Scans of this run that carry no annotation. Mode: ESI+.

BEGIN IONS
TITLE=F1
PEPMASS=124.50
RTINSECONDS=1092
55.055 7
57.068 5
58.066 58
59.050 36
59.074 18
65.039 24
66.044 5
67.042 5
72.083 10
73.066 32
77.039 13
79.053 8
91.054 12
92.052 6
93.058 11
103.055 8
105.071 7
106.066 7
107.072 7
108.079 15
109.064 6
115.055 8
118.062 6
118.088 100
119.088 12
121.031 13
121.084 5
122.098 21
END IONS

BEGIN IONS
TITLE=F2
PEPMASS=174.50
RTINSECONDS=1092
59.047 17
73.064 26
91.055 19
93.068 17
102.091 20
105.069 18
107.047 21
112.895 29
117.059 15
118.082 15
121.028 18
130.064 17
132.080 18
133.065 19
135.044 53
135.099 35
149.023 76
150.127 19
151.114 32
156.084 15
157.091 18
158.098 28
158.153 100
159.157 15
163.037 22
163.123 15
170.095 18
171.098 15
END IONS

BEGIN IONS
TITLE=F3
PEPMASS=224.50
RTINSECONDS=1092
57.069 15
73.065 15
91.054 16
93.070 13
95.086 12
129.067 16
141.003 15
145.103 12
147.117 13
149.023 93
158.027 13
159.066 29
165.052 27
173.080 15
177.054 27
179.107 20
189.112 15
204.139 47
205.157 100
206.160 15
207.171 14
209.158 21
211.206 13
214.089 13
217.107 20
219.173 29
220.180 45
222.110 24
END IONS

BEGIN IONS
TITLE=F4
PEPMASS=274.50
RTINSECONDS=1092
57.070 2
105.071 1
112.896 2
121.027 3
133.096 2
149.023 100
150.026 15
151.027 2
161.097 1
167.103 1
191.086 3
193.089 1
201.045 4
205.087 7
220.124 1
221.117 2
249.198 2
253.214 2
255.172 2
256.298 11
257.186 1
257.301 1
258.187 1
267.226 1
268.151 1
270.282 3
270.315 4
271.289 1
END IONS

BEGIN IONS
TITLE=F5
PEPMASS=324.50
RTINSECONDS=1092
89.060 10
91.055 16
106.086 15
112.897 23
114.894 16
119.088 12
147.082 94
147.121 11
148.085 12
151.098 11
174.997 12
197.932 14
235.125 10
255.228 13
269.188 10
299.228 14
301.145 11
304.302 100
305.306 15
309.213 22
311.241 15
312.341 13
313.239 14
316.288 47
317.119 30
317.295 16
319.119 12
321.126 11
END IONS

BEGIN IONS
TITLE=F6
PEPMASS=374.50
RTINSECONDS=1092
73.047 11
112.896 14
129.055 19
133.090 10
139.074 8
147.078 16
148.083 9
149.024 100
167.036 15
220.171 10
251.046 15
266.997 20
337.237 9
341.288 14
353.943 9
354.241 17
355.073 39
355.249 17
356.071 12
356.237 11
357.070 18
357.290 21
359.321 13
361.296 9
365.291 14
369.326 11
371.102 26
371.315 17
END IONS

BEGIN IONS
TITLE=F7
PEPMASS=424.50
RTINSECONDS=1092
59.061 33
112.894 53
114.892 37
149.025 84
185.116 44
262.759 34
321.246 31
337.315 77
341.022 30
385.175 68
387.283 29
399.225 30
406.230 34
407.337 35
408.308 31
409.274 59
410.304 100
411.211 45
413.268 59
413.369 28
414.283 34
415.252 37
415.315 31
416.210 28
417.256 47
418.387 35
420.795 41
421.277 31
END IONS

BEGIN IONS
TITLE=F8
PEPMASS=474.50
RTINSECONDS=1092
112.896 20
133.084 17
147.066 25
207.034 15
221.084 30
227.201 17
262.758 15
281.050 21
341.017 78
342.018 25
343.017 32
363.309 17
369.126 24
429.088 67
430.096 21
431.088 22
445.116 100
446.119 33
447.119 27
451.355 74
452.367 20
453.207 18
457.266 16
459.178 14
462.147 24
463.303 16
468.390 46
469.395 19
END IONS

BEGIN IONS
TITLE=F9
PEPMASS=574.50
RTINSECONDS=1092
133.087 10
177.113 7
227.202 50
228.206 6
489.319 66
490.320 15
491.329 9
495.384 38
496.396 14
512.419 100
513.419 36
514.419 7
517.361 5
539.383 32
540.391 8
552.214 5
552.350 5
553.285 6
555.167 8
555.414 11
556.413 34
557.419 12
561.355 8
562.388 6
563.207 14
565.358 6
568.349 5
572.439 16
END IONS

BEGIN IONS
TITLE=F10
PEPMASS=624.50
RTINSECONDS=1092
133.087 9
221.084 17
227.203 51
281.051 14
355.071 53
356.071 26
357.067 17
533.345 66
534.352 15
539.408 15
556.439 55
557.451 20
583.404 22
600.434 22
601.435 18
605.388 11
606.368 12
607.233 43
608.245 14
610.187 94
611.179 71
612.186 50
613.192 15
614.180 11
616.461 20
620.365 15
621.356 100
622.363 23
END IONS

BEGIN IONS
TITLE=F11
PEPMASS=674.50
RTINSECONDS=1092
133.084 6
221.082 9
227.200 20
341.016 10
355.069 11
356.068 6
429.084 24
430.085 9
431.085 8
533.357 5
577.369 25
578.354 7
600.485 6
646.456 7
651.261 30
651.446 6
652.254 8
652.425 8
653.245 7
657.357 6
660.485 10
661.426 7
665.385 100
666.389 50
667.387 11
671.456 24
672.457 17
674.495 5
END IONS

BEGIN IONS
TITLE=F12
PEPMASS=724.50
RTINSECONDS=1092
112.896 4
133.084 6
227.202 10
262.758 5
336.693 5
621.390 4
701.338 6
701.387 4
702.466 4
703.392 4
704.379 5
704.503 6
705.513 4
707.309 5
708.477 4
709.413 100
710.416 37
710.577 5
711.406 19
712.414 7
713.372 4
715.339 9
715.476 27
716.480 14
718.537 5
719.527 7
721.354 5
721.479 6
END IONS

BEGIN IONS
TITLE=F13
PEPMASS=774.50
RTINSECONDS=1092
112.897 7
227.202 9
281.053 11
334.694 6
336.695 5
338.695 6
355.077 8
429.092 12
470.572 6
503.109 6
690.386 8
694.380 6
753.435 100
754.457 36
755.443 20
758.210 12
758.264 10
759.215 14
759.497 9
760.208 14
760.540 6
761.220 12
762.411 9
763.489 7
766.454 8
767.342 11
767.465 6
769.492 5
END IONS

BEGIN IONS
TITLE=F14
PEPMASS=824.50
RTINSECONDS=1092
227.208 13
277.215 13
355.062 14
488.679 12
516.625 14
558.514 13
624.655 18
628.637 20
631.570 17
661.654 14
684.589 12
688.413 15
801.459 28
803.524 23
804.517 33
810.573 13
811.463 17
812.569 21
816.437 14
817.466 59
817.653 19
818.464 18
818.560 15
819.460 20
820.565 100
821.316 21
821.573 56
822.578 21
END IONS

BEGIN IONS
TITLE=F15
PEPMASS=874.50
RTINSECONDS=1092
427.370 9
486.545 4
544.498 6
558.491 5
560.483 5
588.559 5
592.540 5
606.457 5
618.445 5
666.477 5
671.455 4
673.435 4
685.381 5
710.473 7
733.394 5
756.490 4
856.529 7
857.594 6
859.684 4
861.498 100
862.490 46
863.488 24
864.494 7
864.562 10
865.613 5
866.611 5
867.550 7
871.515 5
END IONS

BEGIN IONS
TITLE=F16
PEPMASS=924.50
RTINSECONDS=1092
636.416 14
638.411 14
676.396 12
690.400 14
692.374 22
694.383 18
696.358 10
708.342 11
710.351 18
752.335 11
766.305 12
768.311 13
770.296 15
780.272 10
786.262 13
840.228 10
842.243 11
905.521 100
906.521 39
907.255 11
907.528 33
908.253 13
909.532 11
911.300 10
915.551 10
921.997 27
922.358 11
922.976 11
END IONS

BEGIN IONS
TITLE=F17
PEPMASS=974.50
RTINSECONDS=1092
112.894 29
486.552 25
544.501 26
558.496 43
618.450 28
634.416 25
636.428 44
690.374 40
692.374 31
694.368 45
696.362 36
708.328 45
710.336 37
812.311 38
840.242 38
842.236 27
844.246 34
846.224 40
850.242 53
902.217 32
914.180 45
916.197 30
920.127 44
920.183 67
922.151 27
951.534 39
954.231 31
972.641 100
END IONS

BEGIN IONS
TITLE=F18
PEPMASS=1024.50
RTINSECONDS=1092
112.897 29
560.492 46
708.369 35
710.341 78
716.390 52
768.316 27
786.267 24
824.257 25
944.297 27
970.142 74
972.171 27
974.164 30
996.095 27
1002.063 21
1003.181 21
1004.470 41
1005.138 28
1006.036 31
1006.646 21
1008.065 100
1008.686 27
1012.078 69
1012.821 21
1014.089 21
1015.101 55
1016.675 21
1017.465 21
1018.390 48
END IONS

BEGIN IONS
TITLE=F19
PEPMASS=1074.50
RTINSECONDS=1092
112.895 47
338.701 25
542.524 24
706.370 36
860.183 40
964.191 42
988.059 85
994.121 32
998.137 43
1008.076 43
1030.104 22
1051.454 44
1052.645 44
1053.529 33
1054.084 44
1054.277 44
1054.497 44
1054.579 22
1054.733 44
1055.304 22
1056.281 88
1057.223 55
1061.806 33
1062.188 77
1064.758 99
1065.034 44
1065.735 44
1070.654 100
END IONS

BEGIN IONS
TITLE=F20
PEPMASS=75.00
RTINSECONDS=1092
50.014 3
51.024 8
53.002 9
53.038 19
56.052 12
58.032 4
58.068 8
59.050 100
60.082 8
62.965 3
69.046 22
70.065 15
72.079 3
END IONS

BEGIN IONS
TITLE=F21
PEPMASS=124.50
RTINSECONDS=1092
55.054 8
58.065 63
59.050 47
59.073 32
65.039 26
66.042 6
72.083 16
73.066 37
77.039 20
79.054 17
80.049 7
81.071 8
91.055 16
92.049 8
93.036 9
93.057 12
94.065 7
96.084 6
103.051 9
107.069 10
108.078 9
109.012 11
115.051 6
118.087 100
119.089 9
121.027 20
121.091 11
122.098 8
END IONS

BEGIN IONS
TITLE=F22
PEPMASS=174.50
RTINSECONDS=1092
57.070 11
59.049 13
73.065 34
89.060 20
93.068 16
102.090 12
105.069 19
112.895 11
121.030 11
121.090 15
132.081 15
133.064 17
135.042 38
135.100 26
149.021 75
149.124 13
150.026 14
152.144 11
153.128 14
157.085 25
158.094 24
158.152 100
163.034 13
163.125 18
164.137 13
165.082 16
171.091 14
171.144 15
END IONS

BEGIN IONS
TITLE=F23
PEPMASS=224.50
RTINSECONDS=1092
57.069 22
59.048 15
77.037 13
91.054 17
93.070 15
119.085 14
121.064 14
149.023 100
155.077 13
159.065 28
161.096 14
165.057 32
173.082 18
177.055 24
179.109 21
181.132 22
188.107 19
189.120 13
204.136 51
205.157 97
206.166 16
207.169 28
209.154 16
211.200 16
217.104 22
219.173 19
220.178 36
222.115 19
END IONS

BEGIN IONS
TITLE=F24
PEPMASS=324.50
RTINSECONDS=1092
59.057 12
91.057 17
106.088 16
112.897 33
114.895 14
133.094 12
143.072 12
147.083 100
151.098 16
197.928 12
217.093 12
287.210 12
301.149 12
304.303 82
305.309 16
307.252 24
309.153 16
309.213 19
311.217 14
312.331 19
313.156 19
314.344 13
316.286 48
317.121 25
317.295 13
318.300 16
319.112 16
320.296 12
END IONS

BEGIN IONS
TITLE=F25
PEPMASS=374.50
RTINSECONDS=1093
89.058 13
112.897 14
129.056 21
133.090 11
147.077 18
149.023 100
150.028 13
167.035 24
175.127 11
199.921 11
266.998 21
341.094 14
351.239 16
351.929 13
353.339 12
354.245 27
354.337 17
355.071 56
355.240 19
355.329 12
356.075 16
358.255 11
359.244 11
363.302 14
371.103 27
371.293 11
371.323 13
372.255 14
END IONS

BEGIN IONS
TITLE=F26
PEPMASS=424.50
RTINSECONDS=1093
57.070 37
112.895 74
133.084 37
147.074 46
149.022 94
171.135 48
185.117 55
215.140 29
223.067 31
227.202 30
385.145 29
385.221 49
401.215 40
403.182 45
408.186 34
409.272 68
410.297 100
411.311 42
412.320 44
413.276 63
414.276 37
415.154 51
415.271 31
415.318 29
417.257 48
419.339 34
420.319 31
421.319 43
END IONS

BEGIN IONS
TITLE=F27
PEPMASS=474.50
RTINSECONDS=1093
112.896 20
133.087 19
147.067 23
207.032 26
221.084 27
227.200 33
281.051 22
336.687 18
338.689 18
341.018 91
342.020 32
363.313 20
369.127 19
429.088 75
430.090 26
431.086 25
445.117 100
446.123 53
447.118 34
451.350 64
452.366 22
453.214 16
459.299 18
461.314 20
462.150 21
463.144 15
468.397 59
471.281 17
END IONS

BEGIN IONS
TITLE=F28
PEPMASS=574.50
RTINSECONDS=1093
89.060 6
133.086 11
177.115 6
221.087 6
227.203 54
327.203 6
489.320 57
490.322 10
491.327 7
495.391 51
496.399 12
512.416 100
513.419 38
514.423 6
539.389 31
540.400 15
550.629 6
551.240 10
552.235 9
555.411 9
556.397 27
556.446 15
557.402 8
557.448 10
561.379 8
563.200 6
565.288 6
572.440 20
END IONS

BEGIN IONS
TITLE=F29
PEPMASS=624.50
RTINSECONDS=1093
133.085 18
221.081 15
227.200 58
228.203 12
281.051 21
355.069 72
356.071 19
357.067 13
533.338 49
534.344 16
535.343 12
556.438 58
557.437 10
583.396 18
584.404 10
600.431 23
601.440 23
607.236 31
608.228 11
609.222 15
610.182 100
611.180 69
612.177 48
613.174 11
616.459 14
619.385 11
621.357 86
622.363 25
END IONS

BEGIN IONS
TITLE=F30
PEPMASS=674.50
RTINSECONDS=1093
133.086 7
227.201 20
336.698 7
341.019 11
355.072 11
429.089 15
430.091 8
577.363 30
578.371 11
600.465 8
607.223 6
621.405 7
651.262 34
651.368 7
652.266 7
653.254 8
657.333 6
658.362 7
660.490 12
663.432 6
664.442 10
665.385 100
666.188 9
666.388 39
667.392 18
669.400 9
671.455 30
672.464 16
END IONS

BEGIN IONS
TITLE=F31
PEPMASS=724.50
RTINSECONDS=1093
112.897 4
133.088 6
227.199 18
262.755 5
334.691 4
336.691 4
488.537 5
621.402 4
638.602 4
701.284 4
701.374 9
703.390 6
704.497 16
705.115 4
705.462 6
706.325 4
707.455 6
708.474 4
709.410 100
710.411 49
711.406 23
712.414 7
714.380 5
715.482 19
716.488 9
718.466 7
719.381 4
722.431 4
END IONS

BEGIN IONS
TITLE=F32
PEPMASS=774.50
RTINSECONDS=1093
227.202 6
281.053 7
336.692 8
430.088 6
503.110 11
542.510 6
618.445 8
751.423 7
753.440 100
754.448 49
755.442 18
756.460 8
758.218 57
758.523 9
759.217 53
759.518 19
760.227 22
760.522 11
760.577 6
761.227 12
761.430 6
762.209 9
763.537 8
764.431 6
766.416 9
770.598 10
772.446 13
772.593 7
END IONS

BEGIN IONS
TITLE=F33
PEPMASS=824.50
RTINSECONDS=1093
112.894 8
133.085 11
177.114 7
227.205 8
277.220 5
327.218 5
355.070 10
429.076 6
430.095 6
472.574 6
608.633 12
801.380 5
803.525 16
805.440 14
805.527 8
809.564 10
811.484 7
811.558 7
812.479 12
812.614 9
813.451 5
817.475 100
818.372 5
818.475 32
819.483 10
820.538 38
821.614 8
822.587 6
END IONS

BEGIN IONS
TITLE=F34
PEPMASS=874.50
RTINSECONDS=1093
484.538 5
544.514 6
558.492 5
620.427 5
634.396 6
645.569 4
654.510 4
668.478 4
671.426 5
676.418 7
687.439 4
757.578 4
850.563 4
851.445 4
852.702 4
853.692 4
855.628 4
856.554 4
859.434 7
861.498 100
862.491 68
863.495 30
864.482 7
864.530 9
866.499 6
867.603 8
868.221 8
868.444 9
END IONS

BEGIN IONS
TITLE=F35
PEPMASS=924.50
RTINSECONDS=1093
429.083 9
468.573 10
634.424 13
678.407 14
689.418 11
690.379 17
692.370 12
694.365 15
696.366 21
706.351 11
708.343 18
710.347 11
750.321 11
764.311 11
766.312 17
770.303 15
772.290 12
782.266 9
784.272 14
842.244 12
905.521 100
906.243 11
906.521 29
907.535 21
908.266 13
910.286 12
911.267 10
922.019 38
END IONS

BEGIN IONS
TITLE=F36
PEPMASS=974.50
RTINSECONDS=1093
564.486 33
690.379 41
694.374 31
706.370 43
712.329 39
766.300 36
768.296 65
840.248 34
844.221 43
856.242 84
858.218 65
862.213 30
864.203 34
898.211 35
916.156 67
918.174 67
950.552 79
951.549 54
952.173 36
952.598 36
955.209 59
955.560 63
959.446 66
960.427 32
967.158 34
970.234 100
971.141 41
972.640 37
END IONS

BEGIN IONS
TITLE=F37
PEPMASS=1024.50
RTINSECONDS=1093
112.894 31
558.486 48
634.434 37
692.365 30
706.370 30
708.384 48
712.351 45
714.345 60
754.339 43
936.164 48
940.217 31
942.200 48
972.125 42
1001.194 64
1002.146 85
1002.224 36
1003.543 28
1004.089 97
1005.138 50
1006.114 100
1010.083 93
1010.355 29
1011.093 39
1014.136 29
1014.417 29
1018.668 29
1019.124 29
1021.618 50
END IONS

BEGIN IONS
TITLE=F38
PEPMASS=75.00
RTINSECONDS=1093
51.023 3
53.002 20
53.038 4
53.999 1
55.053 8
56.049 5
58.027 12
58.069 5
59.049 100
60.045 11
60.080 6
61.028 17
65.038 4
67.988 2
68.047 3
69.045 29
70.065 17
72.044 3
72.081 7
END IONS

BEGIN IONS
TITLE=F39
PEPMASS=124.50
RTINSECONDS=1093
55.054 6
58.065 37
59.050 45
59.073 16
60.049 7
65.038 22
72.081 10
73.064 35
77.039 9
78.035 5
79.053 13
80.048 7
81.069 7
91.054 14
93.056 13
94.060 6
106.066 7
107.071 8
108.082 14
109.009 6
109.073 7
114.094 10
117.067 7
118.086 100
119.090 12
121.030 15
121.083 6
122.097 13
END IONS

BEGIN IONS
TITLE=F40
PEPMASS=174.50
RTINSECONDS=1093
65.038 13
73.065 22
79.055 15
81.069 13
91.052 16
93.061 20
105.068 17
107.048 17
107.085 14
117.060 13
129.066 12
133.065 18
135.045 44
135.096 30
149.022 70
150.026 18
151.112 13
152.140 15
153.073 16
158.097 24
158.154 100
159.161 12
163.038 26
163.122 26
164.133 14
165.080 22
170.088 13
171.147 16
END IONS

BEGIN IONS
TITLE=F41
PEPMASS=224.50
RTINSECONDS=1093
57.071 25
69.070 15
73.066 13
91.055 19
93.072 17
95.086 11
127.114 13
129.073 15
133.101 17
135.119 13
145.101 16
149.025 77
155.082 12
158.027 15
159.069 31
165.055 23
177.056 25
179.106 22
204.141 25
205.161 100
206.168 20
207.169 18
215.099 14
217.114 16
219.176 27
220.183 37
221.186 12
222.113 15
END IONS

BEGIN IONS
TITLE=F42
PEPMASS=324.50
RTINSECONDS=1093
91.055 13
106.086 12
111.118 15
112.895 26
114.895 15
147.081 86
151.093 11
153.090 11
174.994 15
199.172 19
207.200 11
221.121 11
255.231 15
269.180 12
285.178 13
293.179 13
301.217 12
304.299 100
305.305 31
307.247 11
309.211 28
311.160 14
314.143 11
314.340 25
315.153 16
316.285 39
317.114 19
319.116 18
END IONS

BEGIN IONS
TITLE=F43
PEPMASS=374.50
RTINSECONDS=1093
112.897 13
129.054 19
133.091 12
147.074 14
149.022 100
151.098 10
167.032 14
199.922 14
259.192 9
266.998 15
279.161 15
341.091 19
352.230 10
353.237 10
353.328 14
354.244 25
355.073 30
356.068 13
361.225 22
362.307 10
363.191 11
365.153 15
365.290 10
369.179 14
371.105 19
371.314 21
372.103 11
372.325 17
END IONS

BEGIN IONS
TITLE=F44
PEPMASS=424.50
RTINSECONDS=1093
112.896 75
133.090 62
147.072 65
149.024 100
171.138 58
177.116 40
185.118 69
260.764 44
262.759 63
296.112 40
319.284 62
341.024 71
387.292 41
399.342 72
402.381 47
403.243 47
405.207 47
405.312 51
409.284 66
410.303 85
411.302 78
412.285 64
414.261 42
415.138 69
415.268 61
416.180 57
420.776 55
421.226 65
END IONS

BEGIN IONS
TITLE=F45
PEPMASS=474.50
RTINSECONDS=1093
147.066 21
207.036 11
221.085 17
227.205 21
281.052 12
295.110 14
336.692 14
341.023 50
343.019 20
429.091 50
430.093 16
431.090 20
445.120 100
446.121 51
447.124 34
448.118 12
451.351 71
452.268 12
452.348 15
453.206 12
454.273 13
459.182 17
461.274 13
462.142 19
463.150 12
464.141 12
465.312 16
468.393 32
END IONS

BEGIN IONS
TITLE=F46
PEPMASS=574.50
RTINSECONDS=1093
133.086 8
177.111 6
227.200 35
336.692 5
489.318 44
490.323 12
491.328 6
495.390 25
496.394 10
512.418 100
513.415 39
514.431 9
539.381 38
540.381 8
550.633 5
551.213 7
551.352 7
554.236 7
556.420 61
557.431 21
560.310 8
561.353 7
562.341 6
563.206 17
564.355 6
565.287 5
569.295 11
572.433 19
END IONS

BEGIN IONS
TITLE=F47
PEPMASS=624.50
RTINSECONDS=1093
133.086 8
221.086 21
227.200 43
228.204 10
281.049 15
355.070 64
356.072 28
357.070 19
533.341 65
534.356 12
539.413 14
556.443 84
557.447 23
583.407 23
584.399 8
600.425 27
601.449 13
607.226 37
608.215 8
609.226 12
610.188 92
611.184 72
612.170 45
613.184 19
614.186 8
616.463 20
621.362 100
622.354 26
END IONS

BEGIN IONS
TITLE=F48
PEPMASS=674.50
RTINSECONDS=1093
221.088 6
227.198 21
228.206 6
341.017 12
355.070 10
429.090 20
430.097 9
470.570 6
577.364 39
578.372 9
600.465 15
651.255 34
652.254 11
652.388 9
653.238 6
653.278 10
654.282 9
654.450 8
657.364 10
658.447 9
660.500 15
665.389 100
666.389 35
667.399 17
670.437 8
671.459 30
672.351 6
672.466 10
END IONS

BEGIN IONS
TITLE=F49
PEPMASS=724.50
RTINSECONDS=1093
112.895 5
133.088 5
227.203 13
262.760 4
338.694 4
484.538 6
605.554 4
621.413 5
702.384 4
703.296 4
704.502 4
705.506 5
706.340 5
706.464 6
707.127 6
707.395 7
708.358 6
708.448 5
709.413 100
710.415 46
711.411 23
712.445 5
714.516 5
715.478 15
715.717 5
716.477 5
721.322 5
721.502 7
END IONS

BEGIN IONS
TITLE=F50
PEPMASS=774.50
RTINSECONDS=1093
112.897 9
133.088 9
184.074 8
227.202 14
277.220 8
281.056 8
341.019 10
694.362 9
750.629 11
751.455 10
751.632 20
752.363 11
752.503 16
753.439 100
754.438 58
755.445 27
757.427 10
758.234 63
759.219 54
759.514 16
760.220 50
760.393 15
761.213 29
767.374 21
767.522 15
768.500 13
769.473 17
772.297 13
END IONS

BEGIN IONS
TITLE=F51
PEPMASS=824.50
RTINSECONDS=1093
133.090 5
277.217 5
336.692 5
355.069 6
550.688 4
605.695 5
666.597 5
694.395 3
698.379 4
712.404 3
805.250 4
808.548 6
811.526 5
812.508 5
812.621 4
813.378 4
814.667 5
815.665 6
817.469 100
817.570 7
818.470 60
818.550 4
819.466 26
820.482 9
820.570 22
821.567 8
822.466 4
822.555 9
END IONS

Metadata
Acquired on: TripleTOF 5600+
Study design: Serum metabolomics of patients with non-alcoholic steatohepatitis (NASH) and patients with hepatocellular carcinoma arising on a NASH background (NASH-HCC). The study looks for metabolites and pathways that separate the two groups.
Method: SWATH positive mode
Run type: blank
Project: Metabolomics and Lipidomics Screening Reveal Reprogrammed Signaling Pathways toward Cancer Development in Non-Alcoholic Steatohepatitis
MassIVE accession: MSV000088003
